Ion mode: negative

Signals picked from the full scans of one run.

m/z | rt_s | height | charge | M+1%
117.928 | 841 | 3.7e1 | - | -
325.180 | 841 | 3.5e1 | - | -
128.926 | 841 | 6.1e0 | - | -
163.871 | 842 | 8.1e0 | - | -
273.784 | 842 | 6.1e0 | - | -
265.140 | 842 | 6.1e0 | - | -
353.204 | 842 | 1.6e1 | - | -
183.009 | 843 | 9.1e0 | - | -
292.779 | 843 | 7.1e0 | - | -
173.868 | 843 | 4.1e0 | - | -
120.894 | 843 | 4.1e0 | - | -
125.926 | 844 | 2.6e1 | - | -
168.841 | 844 | 2.0e1 | - | -
142.939 | 844 | 6.1e0 | - | -
125.874 | 845 | 6.5e0 | - | -
709.489 | 845 | 4.1e0 | - | -
144.921 | 845 | 1.8e1 | - | -
199.854 | 846 | 2.5e1 | - | -
137.008 | 846 | 2.2e1 | - | -
214.863 | 846 | 3.0e0 | - | -
421.239 | 846 | 7.1e0 | - | -
153.874 | 847 | 7.6e0 | - | -
925.238 | 847 | 6.1e0 | - | -
326.189 | 848 | 1.1e1 | - | -
114.935 | 848 | 1.9e1 | - | -
161.871 | 848 | 1.3e1 | - | -
135.896 | 848 | 7.1e0 | - | -
170.836 | 849 | 3.2e1 | - | -
125.930 | 849 | 2.4e1 | - | -
137.011 | 849 | 1.8e1 | - | -
162.845 | 849 | 1.0e1 | - | -
195.855 | 849 | 6.1e0 | - | -
485.285 | 849 | 3.2e1 | - | -
750.569 | 849 | 5.1e0 | - | -
215.837 | 849 | 3.0e0 | - | -
405.281 | 850 | 2.5e1 | - | -
200.861 | 850 | 2.2e1 | - | -
216.855 | 850 | 1.6e1 | - | -
168.836 | 850 | 1.6e1 | - | -
174.869 | 850 | 1.4e1 | - | -
146.939 | 850 | 8.1e0 | - | -
197.817 | 850 | 8.1e0 | - | -
176.854 | 851 | 1.0e1 | - | -
234.816 | 851 | 1.0e1 | - | -
322.758 | 851 | 4.1e0 | - | -
293.176 | 852 | 1.4e1 | - | -
421.228 | 852 | 1.3e1 | - | -
169.875 | 852 | 8.1e0 | - | -
297.786 | 852 | 5.8e0 | - | -
215.837 | 852 | 3.0e0 | - | -
112.985 | 853 | 1.5e1 | - | -
272.793 | 853 | 1.0e1 | - | -
406.256 | 853 | 6.1e0 | - | -
114.935 | 853 | 1.7e1 | - | -
118.901 | 853 | 1.1e1 | - | -
189.853 | 853 | 1.0e1 | - | -
265.155 | 853 | 8.1e0 | - | -
327.184 | 853 | 6.1e0 | - | -
119.914 | 853 | 5.1e0 | - | -
405.264 | 854 | 3.0e1 | - | -
172.833 | 855 | 2.7e1 | - | -
113.928 | 855 | 1.1e1 | - | -
135.890 | 855 | 8.1e0 | - | -
516.697 | 855 | 3.1e0 | - | -
200.859 | 855 | 1.7e1 | - | -
486.290 | 855 | 1.4e1 | - | -
197.808 | 855 | 1.1e1 | - | -
161.866 | 855 | 7.1e0 | - | -
206.827 | 855 | 5.1e0 | - | -
199.852 | 856 | 3.0e1 | - | -
136.892 | 856 | 3.3e1 | - | -
326.184 | 856 | 1.0e1 | - | -
128.927 | 856 | 7.4e0 | - | -
283.789 | 856 | 4.1e0 | - | -
707.464 | 857 | 1.3e1 | - | -
210.822 | 857 | 1.0e1 | - | -
125.895 | 857 | 6.3e0 | - | -
208.830 | 858 | 1.0e1 | - | -
831.504 | 858 | 6.1e0 | - | -
496.721 | 858 | 3.0e0 | - | -
162.835 | 860 | 9.1e0 | - | -
714.170 | 860 | 8.2e0 | - | -
542.626 | 860 | 3.0e0 | - | -
101.931 | 860 | 1.4e1 | - | -
283.780 | 860 | 5.1e0 | - | -
201.857 | 861 | 1.2e1 | - | -
123.909 | 861 | 7.1e0 | - | -
127.919 | 862 | 5.1e0 | - | -
117.927 | 862 | 3.3e1 | - | -
353.202 | 862 | 2.0e1 | - | -
132.870 | 862 | 4.1e0 | - | -
137.006 | 863 | 2.1e1 | - | -
173.884 | 863 | 5.1e0 | - | -
114.934 | 864 | 2.7e1 | - | -
141.921 | 864 | 5.1e0 | - | -
397.225 | 864 | 9.1e0 | - | -
144.922 | 865 | 2.8e1 | - | -
326.189 | 865 | 1.2e1 | - | -
293.183 | 865 | 1.3e1 | - | -
199.852 | 866 | 3.6e1 | - | -
